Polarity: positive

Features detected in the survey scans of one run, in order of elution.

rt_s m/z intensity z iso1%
898 615.489 5.5e1 - -
898 433.347 5.1e1 - -
898 607.581 3.3e1 - -
899 526.422 1.1e2 - -
899 614.477 9.5e1 - -
899 438.390 9.2e1 - -
899 534.491 7.4e1 - -
899 525.495 5.0e1 - -
899 142.989 4.3e1 - -
899 539.528 3.8e1 - -
899 428.411 3.7e1 - -
899 249.874 3.4e1 - -
899 604.573 6.7e1 - -
899 481.447 6.5e1 - -
899 746.559 5.5e1 - -
899 618.576 5.3e1 - -
899 451.393 5.0e1 - -
899 503.420 4.5e1 - -
899 449.369 4.3e1 - -
899 395.332 3.3e1 - -
900 562.523 5.6e1 - -
900 380.323 4.5e1 - -
900 612.511 3.7e1 - -
900 468.442 1.3e2 - -
900 538.515 8.7e1 - -
900 509.473 6.8e1 - -
900 552.523 6.7e1 - -
900 540.532 4.6e1 - -
900 409.352 4.1e1 - -
900 501.396 4.0e1 - -
901 452.406 1.2e2 - -
901 283.280 1.2e2 - -
901 540.543 5.4e1 - -
901 483.457 5.1e1 - -
901 562.531 5.0e1 - -
901 537.503 4.2e1 - -
901 104.504 4.2e1 - -
901 429.320 4.0e1 - -
901 511.386 3.7e1 - -
901 650.645 3.4e1 - -
